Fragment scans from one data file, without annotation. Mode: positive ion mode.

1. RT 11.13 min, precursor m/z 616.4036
* 159.083|8
* 187.077|14
* 189.094|18
* 215.070|9
* 233.082|11
* 235.101|10
* 353.161|16
* 409.216|19
* 409.220|19
* 409.223|15
* 409.226|24
* 409.229|18
* 410.221|10
* 410.230|8
* 411.230|8
* 465.280|12
* 465.286|14
* 483.292|28
* 483.295|30
* 483.298|62
* 484.300|23
* 484.303|12
* 484.306|14
* 485.302|9
* 525.303|11
* 525.314|10
* 525.317|7
* 526.310|11
* 527.326|11
* 539.354|22
* 539.361|100
* 539.365|18
* 539.369|13
* 540.360|11
* 540.364|8
* 567.358|8

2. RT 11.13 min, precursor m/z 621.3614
* 132.090|6
* 143.091|4
* 188.081|4
* 189.092|3
* 190.097|4
* 191.097|5
* 197.087|6
* 206.092|2
* 207.103|4
* 235.096|2
* 253.111|4
* 279.090|4
* 279.101|5
* 329.303|5
* 351.177|4
* 411.236|3
* 415.303|1
* 504.336|3
* 505.276|4
* 540.448|3
* 540.452|1
* 540.456|6
* 541.448|4
* 603.401|6
* 605.444|5
* 619.110|3
* 621.357|41
* 621.361|77
* 621.365|100

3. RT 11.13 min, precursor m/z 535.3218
* 535.325|42
* 535.328|100
* 535.350|1
* 535.354|1
* 535.358|1

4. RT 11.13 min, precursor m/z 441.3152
* 105.069|20
* 105.070|41
* 106.072|22
* 116.059|19
* 123.079|26
* 133.065|63
* 133.067|100
* 133.069|43
* 134.070|70
* 135.065|26
* 136.086|60
* 138.068|24
* 147.046|19
* 151.076|24
* 161.060|44
* 161.062|59
* 163.078|27
* 165.056|20
* 180.078|20
* 181.050|44
* 182.057|22
* 192.074|27
* 207.067|48
* 208.073|42
* 210.089|33
* 235.062|28
* 236.066|19
* 236.139|20
* 253.071|76
* 253.074|21
* 254.078|35
* 264.135|50
* 264.138|33
* 264.143|30
* 412.281|25
* 441.316|50

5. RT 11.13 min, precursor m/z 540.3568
* 95.087|28
* 101.098|28
* 102.058|25
* 103.076|33
* 145.124|18
* 187.116|42
* 203.165|22
* 208.142|39
* 219.037|25
* 243.830|32
* 247.193|15
* 270.712|25
* 297.285|5
* 303.199|21
* 309.233|39
* 411.297|20
* 416.718|26
* 417.732|20
* 423.286|27
* 435.813|33
* 442.792|25
* 461.314|18
* 468.999|22
* 514.655|25
* 516.373|18
* 528.357|11
* 529.880|22
* 530.371|26
* 535.347|37
* 538.646|21
* 540.349|22
* 540.353|65
* 540.360|21
* 540.364|100

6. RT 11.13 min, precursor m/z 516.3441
* 99.082|6
* 111.118|6
* 133.085|6
* 133.087|9
* 133.089|17
* 144.076|7
* 166.093|12
* 177.121|7
* 178.128|7
* 188.107|12
* 193.145|6
* 207.146|7
* 254.143|7
* 254.148|18
* 313.315|13
* 322.244|12
* 366.775|6
* 388.278|8
* 395.221|6
* 395.228|18
* 395.231|6
* 395.234|10
* 395.724|6
* 395.737|7
* 506.360|6
* 507.349|7
* 507.353|21
* 507.357|8
* 507.851|11
* 507.855|7
* 507.862|6
* 508.361|8
* 508.860|7
* 516.344|34
* 516.348|100
* 516.352|46

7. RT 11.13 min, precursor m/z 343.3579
* 95.085|5
* 95.087|4
* 97.101|29
* 97.102|100
* 97.104|43
* 98.106|8
* 98.108|5
* 111.116|6
* 111.118|14
* 111.119|49
* 112.119|2
* 112.123|11
* 123.118|3
* 125.130|3
* 125.132|6
* 125.133|6
* 125.135|7
* 125.137|3
* 126.138|2
* 137.137|2
* 139.149|6
* 139.152|4
* 140.155|3
* 142.183|3
* 143.144|3
* 143.146|3
* 153.164|3
* 153.166|4
* 153.168|2
* 167.180|3
* 167.182|3
* 169.199|2
* 181.197|2
* 209.224|3
* 213.220|2
* 223.243|2

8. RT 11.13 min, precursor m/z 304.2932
* 212.238|100
* 212.243|68
* 213.243|47
* 245.192|54
* 261.136|62

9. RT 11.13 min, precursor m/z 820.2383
* 101.096|46
* 101.098|100
* 103.076|28
* 116.086|20
* 129.092|23
* 131.115|20
* 133.087|74
* 133.089|66
* 145.123|64
* 145.124|45
* 145.126|42
* 147.103|43
* 189.151|34
* 189.153|19
* 191.129|19
* 207.160|19
* 287.225|19
* 305.236|24
* 320.197|26
* 329.739|20
* 337.257|20
* 348.906|21
* 358.766|20
* 362.231|21
* 384.262|20
* 390.264|22
* 407.939|22
* 410.291|22
* 467.840|19
* 512.373|20
* 521.337|24
* 522.854|21
* 615.106|24
* 632.452|19
* 684.757|20
* 712.494|21

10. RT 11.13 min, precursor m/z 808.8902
* 99.082|39
* 101.093|52
* 101.096|36
* 101.098|74
* 103.078|83
* 103.079|49
* 124.084|45
* 131.105|33
* 133.091|95
* 134.097|31
* 143.108|31
* 145.121|33
* 145.123|100
* 145.124|59
* 147.063|38
* 147.105|34
* 169.119|36
* 175.133|39
* 189.151|81
* 203.167|39
* 221.135|33
* 232.132|36
* 261.210|33
* 286.192|40
* 300.218|37
* 303.227|47
* 329.739|41
* 349.257|33
* 417.283|41
* 438.304|33
* 447.807|34
* 507.346|41
* 514.834|44
* 801.232|31
* 801.871|38
* 805.231|31

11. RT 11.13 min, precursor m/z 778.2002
* 101.060|29
* 101.096|65
* 101.098|72
* 101.101|29
* 103.073|22
* 103.076|26
* 103.078|32
* 117.095|29
* 129.092|42
* 131.109|25
* 133.085|64
* 133.087|40
* 133.089|100
* 145.123|44
* 145.124|77
* 146.114|21
* 147.103|49
* 157.104|23
* 193.136|21
* 203.167|27
* 203.170|21
* 205.148|38
* 260.162|25
* 317.215|21
* 350.765|21
* 773.536|21
* 776.541|27
* 776.550|42
* 776.554|31
* 778.193|23
* 778.198|28
* 778.202|33
* 778.206|20

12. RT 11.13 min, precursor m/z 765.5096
* 101.096|23
* 101.098|62
* 103.076|40
* 103.078|47
* 105.091|15
* 116.083|14
* 133.087|48
* 133.091|15
* 145.123|64
* 145.124|100
* 161.119|28
* 189.151|14
* 189.166|15
* 191.132|24
* 203.165|20
* 230.150|15
* 232.166|15
* 291.717|14
* 292.725|15
* 292.846|15
* 321.212|14
* 350.768|16
* 370.704|15
* 395.269|24
* 445.829|21
* 757.842|14
* 763.500|17
* 763.517|16
* 763.526|29
* 763.539|14
* 763.853|14
* 763.862|76
* 763.875|21
* 765.510|23
* 765.514|52
* 765.518|28

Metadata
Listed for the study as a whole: Penicillium atramentosum, Vibrio cholerae O1 biovar El Tor
Acquired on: timsTOF fleX
Preparation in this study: LC-TIMS-MS/MS and MALDI-TIMS-qTOF imaging on a timsTOF fleX; samples at 1 mg/mL in methanol.
This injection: method: timsTOF fleX
Project: TIMSCONVERT Raw Data LC-TIMS-MS/MS MALDI-TIMS-qTOF-DD MAALDI-TIMS-qTOF-IMS
Repository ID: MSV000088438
